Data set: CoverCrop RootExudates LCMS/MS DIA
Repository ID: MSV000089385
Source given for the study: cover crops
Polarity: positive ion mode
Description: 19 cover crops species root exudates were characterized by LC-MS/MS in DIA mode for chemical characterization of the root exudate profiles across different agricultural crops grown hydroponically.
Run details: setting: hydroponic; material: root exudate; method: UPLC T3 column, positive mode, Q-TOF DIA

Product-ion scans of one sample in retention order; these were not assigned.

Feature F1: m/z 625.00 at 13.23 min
100.076 22
149.024 18
201.047 45
207.032 18
223.064 22
266.999 18
279.094 41
281.052 29
297.084 11
341.018 43
342.020 12
355.070 68
356.071 21
357.069 13
371.101 56
372.102 18
373.100 11
429.089 48
430.090 18
431.087 10
441.298 100
442.301 23
443.332 12
445.120 26
446.123 10
457.350 14
603.408 24
603.909 14

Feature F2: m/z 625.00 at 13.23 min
100.076 22
149.024 21
201.047 39
207.033 19
223.064 21
267.000 19
279.094 42
281.052 30
340.359 18
341.018 40
342.019 11
355.071 67
356.071 22
357.068 12
371.102 59
372.102 20
373.101 10
429.089 47
430.090 17
431.089 10
441.298 100
442.302 25
443.332 14
445.121 27
446.123 11
457.351 15
603.407 23
603.909 14

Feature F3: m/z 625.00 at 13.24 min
100.076 23
124.088 11
149.024 20
201.047 40
207.033 17
223.064 18
266.999 17
279.094 37
281.052 28
340.358 46
341.018 37
341.362 9
342.019 10
355.070 60
356.070 19
357.070 11
371.101 52
372.102 17
429.089 42
430.089 15
431.088 10
441.298 100
442.301 24
443.334 12
445.121 25
457.350 15
603.408 23
603.908 16

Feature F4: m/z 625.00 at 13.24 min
100.076 21
124.088 9
149.024 23
201.047 39
207.033 11
223.065 13
267.000 13
279.094 36
281.052 20
340.358 94
341.018 26
341.361 20
342.019 7
355.070 47
356.071 14
357.068 8
371.101 40
372.103 13
429.089 32
430.089 12
441.298 100
442.301 25
443.332 11
445.120 18
457.349 13
487.359 7
603.408 24
603.909 15

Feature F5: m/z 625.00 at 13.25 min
100.076 14
124.088 5
149.024 14
201.047 24
207.033 5
223.065 6
267.000 6
279.094 24
280.097 4
281.052 8
340.358 100
341.019 11
341.361 24
355.071 21
356.070 6
371.102 18
372.103 6
429.089 15
429.318 3
430.090 4
441.298 63
442.301 16
443.332 7
445.121 8
457.350 8
487.360 5
603.408 14
603.910 9

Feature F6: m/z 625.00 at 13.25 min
100.076 9
124.087 3
149.023 9
201.047 18
223.065 2
279.094 18
280.098 3
281.051 3
284.296 3
340.358 100
341.018 4
341.361 23
355.070 8
366.373 2
371.101 6
413.324 2
429.089 5
429.319 2
441.298 44
442.301 11
443.333 4
445.120 3
457.350 5
487.360 2
571.362 3
603.409 9
603.909 5
604.412 2

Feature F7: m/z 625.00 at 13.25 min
100.076 7
124.087 3
149.023 9
201.048 12
279.094 12
284.296 6
340.358 100
341.361 23
342.365 2
355.070 3
366.373 4
371.103 3
429.091 2
441.298 37
442.302 9
443.334 4
457.351 4
571.361 2
603.407 7
603.910 4

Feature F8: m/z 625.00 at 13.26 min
100.076 7
124.087 2
149.024 9
201.047 11
279.094 11
284.296 10
340.358 100
341.362 23
342.366 2
366.374 9
441.298 36
442.301 9
443.334 3
457.349 3
603.408 6
603.911 4

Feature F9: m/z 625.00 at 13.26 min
100.076 7
124.088 2
149.024 11
201.047 11
279.094 12
280.098 2
284.296 17
285.298 3
340.358 100
341.362 22
366.374 14
367.378 3
441.298 41
442.302 11
443.331 4
457.352 3
603.408 6
603.910 4

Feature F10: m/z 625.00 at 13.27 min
100.076 9
124.087 3
149.024 13
201.047 14
279.094 15
280.097 2
284.295 28
285.299 4
340.358 100
341.361 22
342.365 2
366.373 24
367.376 6
399.310 2
429.318 2
441.298 55
442.301 14
443.334 4
457.351 3
487.362 2
501.377 2
603.407 7
603.911 5

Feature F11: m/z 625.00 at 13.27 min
100.076 13
102.093 2
117.092 3
124.087 5
133.086 3
149.024 21
201.047 21
279.094 21
280.098 3
284.295 48
285.299 9
340.358 100
341.361 22
366.374 42
367.377 10
399.306 3
413.324 3
429.319 3
441.298 80
442.301 21
443.304 3
443.334 6
457.351 5
487.362 3
501.378 3
603.409 10
603.907 5
604.413 2

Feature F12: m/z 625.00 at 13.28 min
100.076 18
117.091 3
124.088 6
133.086 4
149.024 27
201.047 26
279.094 25
280.098 4
284.295 58
285.299 10
340.357 74
341.361 16
366.374 56
367.377 13
399.309 4
413.326 4
429.320 4
441.298 100
442.301 26
443.311 4
443.334 6
457.349 7
474.393 4
487.362 5
501.376 4
571.366 3
603.408 12
603.908 6

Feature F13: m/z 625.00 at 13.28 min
100.076 18
117.091 3
124.087 5
133.086 4
149.024 26
201.047 27
279.093 26
280.099 4
284.295 46
285.299 8
301.075 3
340.358 35
341.362 7
366.373 44
367.377 10
399.308 4
413.323 4
429.320 3
441.298 100
442.301 25
443.334 8
457.350 6
474.392 5
487.361 5
501.378 5
603.316 3
603.407 9
603.906 4

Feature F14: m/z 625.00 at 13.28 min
100.076 17
124.087 6
133.087 4
149.023 27
201.046 29
202.051 3
210.151 3
279.094 30
280.098 4
284.295 31
285.299 6
340.358 16
366.374 31
367.376 7
399.308 5
413.324 4
429.319 4
441.297 100
442.301 26
443.331 8
457.350 5
474.392 7
487.360 5
501.376 5
545.411 3
603.314 3
603.406 8
603.907 5

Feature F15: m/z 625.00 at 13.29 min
100.076 19
124.088 7
133.087 4
149.024 28
201.047 31
229.143 3
279.094 31
280.097 4
284.295 19
340.358 7
366.374 20
367.377 5
399.310 5
413.326 4
429.318 5
441.298 100
442.301 27
443.334 9
457.349 7
474.393 6
487.361 5
501.378 5
531.391 3
545.407 3
575.411 3
603.317 4
603.407 7
603.910 5

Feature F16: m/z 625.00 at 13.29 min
100.076 21
117.091 4
124.087 6
133.086 4
149.023 29
175.133 3
201.047 30
279.093 30
280.097 4
284.296 9
340.358 3
366.374 12
399.310 4
413.326 5
429.319 4
441.298 100
442.301 25
443.333 10
457.349 6
473.347 3
474.392 4
487.361 5
501.377 6
531.389 3
553.382 3
603.318 5
603.407 6
603.909 5

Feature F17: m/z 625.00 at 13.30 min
100.076 21
117.091 4
124.087 6
133.086 4
149.024 32
175.133 4
201.047 35
202.052 3
279.094 35
280.096 5
284.296 5
366.374 9
399.309 5
413.325 5
429.319 5
441.298 100
442.301 26
443.303 3
443.334 10
457.350 7
473.343 3
487.362 7
501.375 6
531.389 3
553.381 4
603.319 7
603.409 6
603.910 4

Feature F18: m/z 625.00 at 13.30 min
95.086 4
100.076 25
117.092 6
124.087 8
133.086 6
135.118 4
149.024 35
175.134 4
201.046 39
233.176 4
279.094 39
280.096 6
349.348 5
366.373 12
399.309 7
413.323 6
429.319 5
441.298 100
442.302 25
443.332 14
457.349 7
487.362 6
501.377 8
553.381 6
575.410 4
603.315 6
603.406 6
621.428 4

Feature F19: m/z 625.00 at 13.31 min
95.085 5
100.076 27
117.090 5
124.087 8
133.086 5
135.118 6
149.023 31
201.047 42
202.051 4
279.094 39
280.097 7
331.338 5
349.347 6
366.374 16
399.309 6
413.325 6
429.319 6
441.298 100
442.302 23
443.334 12
457.352 9
487.359 6
501.377 9
531.388 5
553.380 7
603.317 10
603.408 6
621.428 6

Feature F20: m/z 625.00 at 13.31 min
95.086 7
97.102 7
100.076 34
117.091 7
121.102 6
124.087 10
133.087 7
135.118 8
149.023 37
175.133 7
201.047 53
279.094 48
280.098 8
331.337 9
349.347 11
366.373 26
399.308 6
413.325 9
429.320 8
441.297 100
442.302 25
443.334 15
457.350 8
487.361 9
501.378 11
553.380 10
603.314 12
621.434 7

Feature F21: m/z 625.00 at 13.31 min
95.086 7
97.101 7
100.076 37
117.091 8
121.102 8
124.087 11
133.085 7
135.117 8
149.023 38
201.047 55
279.093 55
280.098 8
331.336 8
349.346 13
366.372 26
367.377 7
399.308 7
413.324 8
441.297 100
442.301 26
443.332 16
457.350 8
487.360 7
501.377 15
553.379 12
553.884 8
603.315 14
621.441 7

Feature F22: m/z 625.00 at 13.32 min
95.086 7
97.101 6
100.076 38
109.102 7
117.091 8
121.101 6
124.087 11
133.087 7
135.118 9
149.023 43
201.047 58
279.093 56
280.098 9
331.335 9
349.347 12
366.373 27
399.309 8
413.323 8
441.297 100
442.300 25
443.333 15
457.349 10
487.361 9
501.377 12
553.383 14
553.881 8
603.315 16
621.430 12

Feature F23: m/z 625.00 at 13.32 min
95.086 7
100.076 34
117.091 8
124.088 11
133.087 6
135.117 7
149.023 45
175.131 5
201.047 55
202.050 5
279.094 57
280.099 9
331.335 6
349.346 8
366.374 20
399.308 7
413.324 7
429.319 8
441.298 100
442.302 24
443.332 14
457.351 8
487.361 9
501.376 13
553.380 15
553.883 9
603.315 13
621.429 14

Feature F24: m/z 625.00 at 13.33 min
100.076 38
117.091 9
124.087 11
133.087 7
149.023 49
175.131 6
201.047 60
202.051 6
233.175 6
279.094 58
280.096 9
301.078 5
349.348 6
366.373 13
399.309 7
413.324 7
429.319 6
441.298 100
442.301 25
443.333 16
457.350 9
487.361 8
501.378 14
553.381 19
553.882 9
603.315 15
621.429 14
622.437 5

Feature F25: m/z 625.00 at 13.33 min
100.076 37
117.092 8
124.087 12
133.086 7
149.023 54
175.133 7
201.047 55
202.050 5
279.094 57
280.098 10
318.225 5
366.373 6
399.310 8
413.323 7
429.318 6
441.229 5
441.298 100
442.302 23
443.333 18
457.350 10
487.362 8
501.378 16
531.388 6
545.406 6
553.380 20
553.883 11
603.315 15
621.433 15

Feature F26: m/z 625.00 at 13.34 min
100.076 36
117.091 9
124.087 12
133.087 7
149.024 52
175.133 8
201.047 62
229.141 6
233.177 6
279.094 63
280.098 11
318.226 5
399.311 7
413.320 7
429.317 7
441.228 6
441.298 100
442.302 25
443.332 17
457.349 11
473.346 5
487.361 9
501.377 16
531.389 7
553.381 22
553.884 14
603.317 14
621.433 16

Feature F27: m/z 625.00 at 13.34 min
100.076 36
117.091 10
124.088 13
133.087 9
149.024 55
175.134 8
201.047 62
202.051 7
279.094 67
280.097 10
318.226 7
327.254 7
344.294 8
399.308 7
413.324 7
429.317 7
441.298 100
442.302 25
443.333 17
457.350 11
487.361 10
493.350 8
501.378 16
531.388 8
553.381 27
553.884 16
603.315 18
621.431 17

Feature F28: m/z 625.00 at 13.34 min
100.076 38
117.091 8
124.088 13
133.088 8
149.023 53
175.134 8
201.047 68
233.178 7
279.094 61
280.097 10
318.226 7
327.253 9
344.295 12
399.307 8
413.325 9
429.321 7
441.298 100
442.302 26
443.335 17
457.349 11
487.360 10
493.350 14
501.377 20
545.409 6
553.379 26
553.882 17
603.315 16
621.432 19

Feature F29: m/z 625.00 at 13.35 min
100.076 38
117.090 9
124.087 12
133.086 9
149.024 56
175.133 9
201.047 68
202.051 7
233.175 7
279.094 71
280.098 12
327.253 20
344.296 15
399.310 10
413.323 8
429.318 8
441.298 100
442.301 26
443.334 18
457.350 11
487.361 10
493.349 26
501.377 18
553.381 29
553.882 17
554.384 8
603.316 17
621.433 24

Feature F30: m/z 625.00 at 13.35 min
100.076 40
117.091 9
124.088 13
133.086 8
149.024 55
175.134 7
201.047 71
202.051 7
279.094 69
280.098 12
327.253 27
344.296 16
399.310 8
413.327 8
441.298 100
442.302 25
443.333 16
457.351 12
487.360 9
493.350 41
494.352 10
501.377 18
553.381 28
553.883 15
603.316 18
615.587 8
621.432 30
622.438 9

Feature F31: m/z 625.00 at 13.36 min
100.076 39
117.092 11
124.087 12
149.023 53
175.134 10
201.047 72
202.052 9
279.094 73
280.097 11
327.254 40
344.294 14
399.308 8
413.326 8
429.321 8
441.298 100
442.302 23
443.331 19
457.349 11
487.362 12
493.350 55
494.355 13
501.377 20
553.381 31
553.883 17
603.315 20
615.582 9
621.433 38
622.437 12

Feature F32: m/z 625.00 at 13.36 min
100.076 47
117.092 11
124.088 17
149.024 52
175.134 11
201.047 79
227.201 11
279.094 79
280.097 11
327.253 60
328.258 11
344.294 12
399.309 10
413.322 10
441.298 100
442.301 24
443.332 20
457.351 13
487.360 12
493.350 78
494.354 19
501.377 25
553.380 34
553.883 19
603.317 25
615.580 11
621.434 55
622.437 16

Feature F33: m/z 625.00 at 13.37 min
100.076 47
117.091 9
124.088 15
149.024 50
175.134 10
201.047 90
227.202 13
279.094 89
280.097 14
327.253 65
328.258 11
399.310 11
413.323 10
429.318 10
441.298 100
442.303 24
443.333 23
457.351 14
487.362 10
493.350 88
494.355 21
501.376 30
553.381 31
553.883 17
603.318 32
615.579 10
621.433 68
622.436 20

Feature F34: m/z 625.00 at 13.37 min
100.076 50
117.091 13
124.087 15
149.023 52
175.134 11
201.047 98
227.201 14
279.094 98
280.097 16
327.253 66
328.257 13
413.325 12
429.317 12
441.298 100
442.302 25
443.334 27
457.349 15
487.361 12
493.349 85
494.354 24
501.377 33
545.406 11
553.382 33
553.883 21
603.315 32
615.581 13
621.432 84
622.438 28

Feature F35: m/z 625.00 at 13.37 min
100.076 51
117.092 11
124.087 16
133.087 12
149.024 49
201.047 87
227.201 11
279.094 89
280.098 14
327.253 65
399.309 12
413.325 13
429.322 13
441.298 98
442.302 23
443.333 24
457.351 17
487.364 13
493.349 69
494.355 16
501.376 39
545.405 15
553.380 31
553.884 20
603.316 35
615.581 13
621.433 100
622.438 31

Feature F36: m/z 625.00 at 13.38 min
100.076 53
117.092 13
124.088 17
133.086 10
149.024 41
201.046 90
227.202 15
279.094 85
280.097 14
281.053 12
327.253 38
399.309 11
413.323 13
429.319 11
441.298 87
442.301 19
443.334 24
457.350 15
487.361 10
493.350 44
501.377 32
545.403 10
553.380 30
553.881 15
603.315 30
615.583 14
621.433 100
622.438 30

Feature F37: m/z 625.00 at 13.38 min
100.076 52
117.092 12
124.087 16
133.086 13
149.024 40
175.134 12
201.047 100
202.051 11
227.200 11
279.094 94
280.097 15
281.051 11
327.254 20
399.311 12
413.324 13
441.298 72
442.301 18
443.333 24
457.348 15
487.362 13
493.352 17
501.377 30
553.381 29
553.883 16
603.316 25
615.582 13
621.433 95
622.437 30

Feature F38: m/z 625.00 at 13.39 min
100.076 54
117.091 12
124.088 18
133.087 13
149.023 39
175.134 11
201.047 95
227.200 11
279.094 100
280.098 19
281.052 11
327.253 14
399.309 12
413.324 10
429.316 11
441.299 69
442.301 15
443.335 25
457.350 18
487.360 13
501.377 28
545.403 11
553.381 29
553.884 16
603.315 26
615.580 12
621.433 89
622.437 30

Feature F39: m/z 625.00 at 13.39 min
100.076 59
117.091 12
124.088 21
133.087 14
149.024 37
175.134 13
201.046 100
202.051 11
227.201 16
279.094 98
280.098 17
327.254 10
399.309 12
413.324 13
429.319 12
441.298 61
442.301 13
443.333 22
457.350 17
487.360 14
501.377 30
545.404 18
553.381 34
553.881 19
603.316 22
615.580 9
621.432 92
622.439 28

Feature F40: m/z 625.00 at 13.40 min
100.076 57
117.091 12
124.088 18
133.088 13
149.024 38
175.134 11
201.046 100
202.050 9
227.200 18
233.174 8
279.093 93
280.097 15
327.254 9
399.309 10
413.322 11
429.319 11
441.298 51
442.301 13
443.332 22
457.350 14
487.360 14
501.376 21
545.401 15
553.380 23
553.881 14
603.314 16
621.432 84
622.435 29

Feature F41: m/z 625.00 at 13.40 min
100.076 62
117.092 12
124.087 19
133.087 12
149.024 41
175.133 12
201.047 100
227.201 24
279.094 99
280.098 19
399.309 12
413.327 13
429.320 13
441.298 52
442.302 12
443.335 25
457.349 15
473.347 10
487.359 13
501.376 21
545.399 12
553.382 28
553.881 14
571.456 10
603.313 13
615.582 11
621.433 95
622.438 29

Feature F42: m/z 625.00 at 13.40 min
98.984 9
100.076 57
117.089 8
124.087 15
133.086 13
149.023 31
175.134 10
201.047 97
202.050 9
227.202 28
279.094 97
280.097 16
327.254 9
399.308 13
413.322 11
429.318 10
441.299 46
443.333 23
457.350 14
487.362 14
501.375 14
545.401 15
553.380 20
553.880 9
603.317 9
615.582 9
621.433 100
622.437 33

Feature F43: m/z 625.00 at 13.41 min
100.076 59
117.091 9
124.087 16
133.087 11
149.023 31
175.134 8
201.046 84
227.201 21
279.093 82
280.097 13
327.253 10
399.308 9
413.324 12
429.319 11
441.298 43
442.301 11
443.334 23
457.350 13
487.361 12
501.378 14
531.390 7
545.400 12
553.381 15
553.883 9
603.316 8
615.579 8
621.433 100
622.437 32

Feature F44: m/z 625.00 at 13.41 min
89.061 6
100.076 52
124.087 12
133.086 10
149.023 30
175.132 7
201.046 89
202.051 9
227.200 18
279.094 92
280.098 16
327.252 10
399.307 8
413.323 10
429.319 7
441.298 35
442.300 8
443.334 19
457.348 12
487.361 11
501.378 11
527.428 7
545.402 12
553.381 11
615.579 7
621.432 100
622.437 33
623.440 7

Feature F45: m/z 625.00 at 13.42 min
91.056 6
100.076 49
117.091 7
124.087 12
133.086 9
149.024 28
201.046 83
202.051 9
227.201 15
229.142 6
279.094 88
280.097 15
327.254 13
399.308 10
413.322 7
429.317 8
441.298 31
442.301 7
443.333 19
457.351 14
487.360 11
501.377 9
527.428 8
545.403 13
553.381 7
621.433 100
622.436 38
623.439 6

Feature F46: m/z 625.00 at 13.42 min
98.984 6
100.076 49
117.090 8
124.087 13
133.086 10
149.024 23
175.132 7
201.047 95
202.051 9
227.201 14
229.143 7
279.094 86
280.098 13
327.255 11
399.309 9
413.323 9
429.321 10
441.298 32
442.301 8
443.333 19
457.350 13
473.345 6
487.361 10
501.378 8
545.404 17
553.381 7
621.433 100
622.436 33

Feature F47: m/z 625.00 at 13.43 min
98.985 6
100.076 54
117.092 7
124.087 13
133.086 11
149.024 21
175.134 8
201.046 91
202.050 8
227.201 18
279.094 82
280.097 13
327.253 12
399.308 9
413.323 7
429.320 9
441.298 27
442.303 8
443.333 19
457.349 12
487.359 10
501.380 9
527.427 8
531.385 7
545.402 16
615.580 6
621.433 100
622.437 32

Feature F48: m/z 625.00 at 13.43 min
100.076 53
117.092 7
124.088 14
133.086 13
148.086 6
149.024 21
175.132 6
201.047 79
202.051 9
227.201 21
229.141 6
279.094 81
280.098 13
327.253 11
399.311 9
413.323 12
429.319 10
441.299 25
443.334 18
457.350 12
473.344 6
487.362 9
501.378 7
527.427 9
545.401 14
621.433 100
622.437 33
623.440 7

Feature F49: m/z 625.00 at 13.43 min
98.985 7
100.076 59
117.091 8
124.087 17
133.085 13
148.087 7
149.023 19
175.133 8
177.114 7
201.047 98
202.052 12
227.200 31
229.143 7
279.094 91
280.097 14
327.255 12
399.309 11
413.325 12
429.321 10
441.298 22
443.333 21
457.349 15
487.362 11
501.377 7
527.430 10
545.402 18
621.433 100
622.437 30

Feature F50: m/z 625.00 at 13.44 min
98.984 9
100.076 60
117.092 8
124.087 17
133.086 14
148.088 7
149.024 20
175.132 7
201.046 100
202.050 7
227.201 35
279.094 95
280.098 13
327.253 10
399.309 12
413.324 9
429.322 10
441.298 20
443.333 18
457.350 14
473.344 7
487.361 11
501.376 7
527.428 12
531.392 7
545.404 21
621.433 80
622.438 23

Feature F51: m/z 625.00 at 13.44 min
91.055 7
100.076 58
117.092 9
124.087 16
133.087 13
149.023 15
149.030 7
175.133 7
201.047 100
202.052 10
227.201 31
229.143 6
279.093 91
280.098 16
327.253 10
399.310 9
413.326 10
429.318 9
441.300 22
443.333 19
457.351 15
473.345 8
487.360 11
501.377 7
527.428 11
545.402 18
621.433 64
622.436 19
